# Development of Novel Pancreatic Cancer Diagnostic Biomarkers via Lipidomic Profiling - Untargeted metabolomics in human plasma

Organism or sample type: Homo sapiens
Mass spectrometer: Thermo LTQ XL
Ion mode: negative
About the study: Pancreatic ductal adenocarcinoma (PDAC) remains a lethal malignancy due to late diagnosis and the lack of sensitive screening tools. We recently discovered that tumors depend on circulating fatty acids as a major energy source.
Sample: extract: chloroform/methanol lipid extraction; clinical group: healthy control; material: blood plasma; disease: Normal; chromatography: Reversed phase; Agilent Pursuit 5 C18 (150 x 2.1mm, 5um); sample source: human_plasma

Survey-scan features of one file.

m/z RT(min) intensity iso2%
379.3 5.15 2.0e5 -
564.3 5.16 7.8e5 6
346.2 5.16 7.6e5 -
404.3 5.16 1.3e5 -
103.0 5.16 1.0e5 -
238.9 5.17 7.3e4 -
170.9 5.17 4.7e4 -
130.0 5.17 4.2e4 -
409.3 5.23 6.6e4 -
105.0 5.23 3.0e4 -
411.4 5.25 6.6e4 -
341.3 5.25 3.3e4 -
169.0 5.26 4.1e4 -
465.3 5.29 3.3e4 -
250.1 5.29 3.0e4 -
658.5 5.32 5.1e4 -
257.2 5.34 2.8e4 -
187.1 5.35 5.8e4 -
201.1 5.35 4.3e4 -
159.1 5.35 3.7e4 -
145.1 5.35 3.7e4 -
229.2 5.35 3.7e4 -
293.2 5.35 3.5e4 -
215.2 5.35 2.8e4 -
243.2 5.35 2.8e4 -
157.0 5.36 2.5e4 -
491.3 5.39 6.1e4 -
527.3 5.40 3.1e4 -
341.3 5.46 3.1e4 -
319.2 5.47 6.4e4 -
283.3 5.48 4.3e5 -
329.3 5.48 8.9e4 -
367.2 5.49 6.2e4 -
411.4 5.49 5.0e4 -
372.3 5.50 3.0e5 -
370.3 5.50 1.3e5 -
374.3 5.50 9.4e4 -
355.3 5.50 6.9e4 -
383.4 5.50 6.5e4 -
397.4 5.50 6.1e4 -
353.3 5.51 4.3e4 -
309.3 5.52 7.7e4 -
187.1 5.55 6.4e4 -
139.0 5.55 6.0e4 -
173.1 5.56 1.1e5 -
201.1 5.56 5.3e4 -
229.2 5.56 5.1e4 -
145.1 5.56 4.1e4 -
215.2 5.56 3.8e4 -
159.1 5.56 3.8e4 -
293.2 5.60 4.7e4 -
243.2 5.60 4.3e4 -
257.2 5.60 3.8e4 -
271.2 5.60 3.4e4 -
285.2 5.60 3.3e4 -
299.3 5.60 3.2e4 -
369.3 5.63 6.9e4 -
885.5 5.67 1.2e5 -
615.5 5.67 3.6e4 -
337.3 5.67 3.4e4 -
165.0 5.67 3.0e4 -
117.0 5.67 3.0e4 -
243.2 5.67 2.4e4 -
861.5 5.76 2.7e4 -
213.0 5.79 4.6e4 -
138.0 5.79 1.8e4 -
169.0 5.80 4.1e4 -
91.0 5.80 3.0e4 -
686.5 5.87 2.0e4 -
159.1 5.91 2.9e4 -
173.1 5.93 7.8e4 -
187.1 5.93 4.4e4 -
145.1 5.93 3.1e4 -
285.2 5.93 1.8e4 -
243.2 5.94 2.5e4 -
271.2 5.94 2.0e4 -
355.3 5.95 2.0e4 -
381.3 5.98 2.5e4 -
130.0 6.02 5.2e4 -
238.9 6.02 3.6e4 -
384.9 6.02 1.9e4 -
170.9 6.04 2.2e4 -
306.9 6.05 2.1e4 -
249.0 6.12 1.2e5 -
729.6 6.12 2.9e4 -
316.9 6.14 5.5e4 -
699.6 6.15 2.1e4 -
719.5 6.23 1.5e5 -
643.6 6.26 3.4e4 -
653.6 6.28 5.8e4 -
745.5 6.34 1.8e5 11
813.5 6.35 1.7e4 -
554.5 6.40 2.3e4 -
157.0 6.44 3.0e4 -
130.0 6.44 2.1e4 -
131.1 6.44 1.8e4 -
243.2 6.46 1.3e4 -
215.2 6.47 1.7e4 -
293.2 6.47 1.6e4 -
316.9 6.49 3.4e4 -
733.5 6.56 4.0e4 -
774.5 6.56 2.7e4 -
219.0 6.60 1.2e4 -
800.5 6.66 4.8e4 -
138.0 6.67 2.3e4 -
239.0 6.67 1.7e4 -
91.0 6.68 2.3e4 -
155.0 6.69 4.4e4 -
111.0 6.70 2.3e4 -
129.0 6.72 3.2e4 -
127.0 6.72 1.3e4 -
824.5 6.73 1.5e5 -
250.1 6.77 7.6e4 -
233.2 6.78 1.3e4 -
850.6 6.82 2.1e4 -
826.6 6.84 6.4e4 -
815.6 6.89 9.9e3 -
115.2 6.92 9.2e3 -
747.6 6.95 3.5e5 11
850.6 7.04 1.1e5 14
773.6 7.12 2.7e4 -
115.2 7.12 1.2e4 -
776.5 7.13 3.0e4 -
582.5 7.18 2.2e4 -
826.6 7.19 1.5e5 13
852.6 7.26 1.3e4 -
129.0 7.30 3.2e4 -
138.0 7.30 6.7e3 -
802.6 7.31 2.0e5 13
103.0 7.40 4.1e4 -
111.0 7.40 2.1e4 -
746.5 7.44 1.3e4 -
828.6 7.48 7.7e4 14
138.0 7.52 1.3e4 -
249.0 7.52 1.1e4 -
852.6 7.58 2.8e4 -
722.5 7.66 1.2e5 -
469.3 7.67 5.5e4 -
141.0 7.67 2.3e4 -
495.3 7.69 6.5e4 -
113.0 7.75 2.2e6 -
748.5 7.75 2.8e5 11
181.0 7.75 7.9e4 -
130.0 7.75 6.4e4 -
127.0 7.75 4.1e4 -
381.4 7.75 2.5e4 -
698.5 7.76 7.8e4 -
103.0 7.76 2.8e4 -
139.0 7.76 2.4e4 -
581.5 7.78 2.8e4 -
229.2 7.78 1.9e4 -
249.0 7.79 5.8e4 -
157.0 7.79 4.9e4 -
344.0 7.79 3.7e4 -
812.6 7.84 2.5e4 -
816.6 7.88 1.3e4 -
838.6 7.91 1.6e4 -
138.0 7.91 1.4e4 -
775.6 7.93 7.3e4 -
250.1 7.93 5.7e4 -
115.2 7.93 1.2e4 -
778.6 7.94 2.2e4 -
878.6 7.99 2.2e4 -
103.0 8.06 3.0e4 -
804.6 8.07 1.6e5 14
854.6 8.23 6.9e4 16
233.2 8.24 1.1e4 -
159.0 8.26 1.5e4 -
830.6 8.40 1.2e5 15
129.0 8.40 3.0e4 -
219.0 8.61 1.2e4 -
138.0 8.65 1.7e4 -
239.0 8.66 1.4e4 -
229.2 8.66 1.1e4 -
130.0 8.68 1.6e4 -
750.5 8.72 2.9e4 -
856.6 8.81 4.6e4 -
111.0 8.81 1.2e4 -
175.0 8.97 2.0e4 -
229.2 8.97 1.3e4 -
249.0 8.99 1.0e5 -
316.9 8.99 3.9e4 -
103.0 8.99 3.6e4 -
239.0 8.99 2.1e4 -
726.5 8.99 1.5e4 -
170.9 8.99 1.3e4 -
157.0 9.00 2.4e4 -
130.0 9.00 2.3e4 -
201.1 9.00 1.5e4 -
131.1 9.05 1.1e4 -
159.1 9.06 1.8e4 -
159.1 9.20 1.5e4 -
803.6 9.23 5.1e4 -
830.6 9.23 1.5e4 -
219.0 9.30 1.2e4 -
127.0 9.36 1.2e4 -
111.0 9.38 1.8e4 -
91.0 9.39 1.3e4 -
832.6 9.42 4.1e4 -
829.6 9.43 2.8e4 -
